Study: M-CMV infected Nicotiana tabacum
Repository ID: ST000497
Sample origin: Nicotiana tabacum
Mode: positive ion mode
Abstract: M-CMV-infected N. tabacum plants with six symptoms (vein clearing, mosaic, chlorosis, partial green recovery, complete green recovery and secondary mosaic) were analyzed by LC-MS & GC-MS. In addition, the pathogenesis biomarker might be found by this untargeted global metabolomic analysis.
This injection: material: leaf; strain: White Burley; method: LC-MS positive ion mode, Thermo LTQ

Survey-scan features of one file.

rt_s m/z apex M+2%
297 733.6 2.2e4 -
297 314.3 2.1e4 -
297 421.4 2.0e4 -
297 451.3 1.9e4 -
297 676.1 1.7e4 -
297 720.7 1.6e4 -
297 409.4 8.3e4 27
297 677.6 7.1e4 -
297 684.3 6.9e4 -
297 375.4 4.6e4 -
297 739.7 4.5e4 -
297 227.2 4.1e4 -
297 705.4 4.1e4 -
297 308.2 3.6e4 -
297 676.7 3.5e4 -
297 214.3 3.5e4 -
297 242.2 3.3e4 -
297 552.7 3.1e4 -
297 722.9 2.8e4 -
297 721.9 2.6e4 -
297 584.4 2.3e4 -
297 420.5 2.1e4 -
297 661.6 1.9e4 -
297 416.3 1.9e4 -
297 735.2 1.8e4 -
297 724.8 1.8e4 -
297 717.0 1.7e4 -
297 875.8 1.7e4 -
297 443.3 1.6e4 -
298 612.2 7.1e4 17
298 372.2 6.6e4 -
298 617.4 5.3e4 -
298 686.3 4.1e4 -
298 373.4 3.5e4 -
298 536.6 3.2e4 -
298 682.5 3.0e4 -
298 691.6 2.8e4 -
298 524.4 2.2e4 -
298 408.2 2.2e4 -
298 589.4 2.1e4 -
298 730.7 2.1e4 -
298 729.6 2.1e4 -
298 708.4 2.0e4 -
298 247.3 2.0e4 -
298 707.5 1.9e4 -
298 881.4 1.7e4 -
298 688.8 1.6e4 -
298 827.8 1.6e4 -
298 439.4 1.6e4 -
298 891.6 1.6e4 -
298 368.2 7.7e4 -
298 278.5 5.4e4 -
298 617.6 3.8e4 -
298 275.3 3.7e4 -
298 599.6 3.1e4 -
298 859.8 3.0e4 -
298 713.6 2.4e4 -
298 519.3 1.7e4 -
298 522.0 1.6e4 -
299 547.5 2.8e4 -
299 401.4 2.2e4 -
299 921.7 1.9e4 -
299 527.6 1.8e4 -
299 219.2 1.8e4 -
299 816.6 1.6e4 -
299 521.1 1.5e4 -
299 564.2 3.6e4 -
299 542.3 2.5e4 -
299 583.5 2.3e4 -
299 537.5 2.0e4 -
299 485.4 1.9e4 -
299 539.5 1.7e4 -
299 919.7 6.1e4 -
299 309.3 6.0e4 -
299 569.6 4.3e4 -
299 310.3 2.4e4 -
299 434.6 2.2e4 -
300 507.5 5.4e4 -
300 343.4 5.4e4 -
300 235.1 4.3e4 -
300 300.3 3.1e4 -
300 581.5 2.2e4 -
300 419.4 1.6e4 -
300 538.2 1.6e4 -
300 183.1 7.7e4 -
300 258.3 7.2e4 -
300 324.2 3.2e4 -
300 268.2 2.3e4 -
300 459.4 2.3e4 -
300 463.7 1.8e4 -
301 525.5 4.9e4 -
301 911.8 3.1e4 -
301 457.4 1.6e4 -
301 287.3 8.2e4 -
301 340.2 7.1e4 -
301 341.3 4.4e4 -
301 905.1 2.4e4 -
301 520.0 2.3e4 -
301 611.4 2.2e4 -
301 505.4 1.9e4 -
301 667.2 1.8e4 -
301 306.4 1.6e4 -
301 266.2 5.2e4 -
301 322.2 4.5e4 -
301 812.7 4.3e4 -
301 271.3 3.4e4 -
301 209.2 2.3e4 -
301 237.2 2.3e4 -
301 601.4 1.9e4 -
301 932.6 1.7e4 -
301 249.3 1.6e4 -
302 244.2 5.1e4 -
302 475.4 1.8e4 -
302 355.4 7.5e4 -
302 251.2 4.0e4 -
302 384.3 3.4e4 -
302 599.3 2.8e4 -
302 522.3 2.0e4 -
302 994.7 1.8e4 -
302 747.0 1.7e4 -
302 414.4 1.6e4 -
303 352.1 7.9e4 -
303 272.3 5.2e4 -
303 326.2 2.8e4 -
303 670.8 2.7e4 -
303 706.4 2.6e4 -
303 464.1 2.3e4 -
303 834.7 2.0e4 -
303 365.4 4.4e4 -
303 478.3 3.6e4 -
303 615.6 2.6e4 -
303 711.5 2.6e4 -
303 483.4 2.2e4 -
303 810.1 2.2e4 -
303 678.6 2.0e4 -
303 621.6 1.7e4 -
303 826.3 1.6e4 -
304 431.9 6.7e4 -
304 643.5 6.3e4 -
304 638.2 6.1e4 -
304 813.8 3.1e4 -
304 854.6 2.7e4 -
304 458.3 2.5e4 -
304 418.8 2.4e4 -
304 846.6 2.3e4 -
304 600.5 1.9e4 -
304 793.5 1.8e4 -
304 610.5 1.8e4 -
304 897.6 1.6e4 -
304 375.5 5.2e4 -
304 812.7 3.4e4 -
304 321.4 3.3e4 -
304 257.2 2.9e4 -
304 598.3 6.0e4 -
304 444.6 1.9e4 -
304 521.1 1.7e4 -
305 302.4 6.5e4 -
305 312.2 5.9e4 -
305 603.4 4.7e4 -
305 397.4 3.4e4 -
305 699.0 3.0e4 -
305 429.2 2.0e4 -
305 836.8 2.0e4 -
305 840.7 5.5e4 -
305 625.5 4.9e4 -
305 659.6 3.7e4 -
305 250.2 3.0e4 -
305 669.5 1.9e4 -
306 880.6 2.4e4 -
306 462.2 2.4e4 -
306 941.0 2.2e4 -
306 427.4 2.1e4 -
306 907.9 1.7e4 -
306 544.5 1.7e4 -
306 445.4 1.6e4 -
306 344.4 6.4e4 -
306 359.4 6.4e4 -
306 278.5 4.9e4 -
306 381.4 3.6e4 -
306 916.8 2.7e4 -
306 685.4 2.0e4 -
306 709.5 1.9e4 -
306 218.1 1.9e4 -
306 901.9 1.5e4 -
306 764.5 1.5e4 -
306 715.5 8.1e4 -
306 398.6 6.4e4 -
306 710.2 6.3e4 -
306 567.5 5.7e4 -
306 350.2 5.2e4 -
306 376.4 3.0e4 -
306 450.3 2.7e4 -
306 402.5 2.5e4 -
306 718.3 2.4e4 -
306 703.9 2.3e4 -
306 714.8 2.3e4 -
306 455.6 1.9e4 -
306 594.5 1.7e4 -
306 577.7 1.7e4 -
306 605.7 1.7e4 -
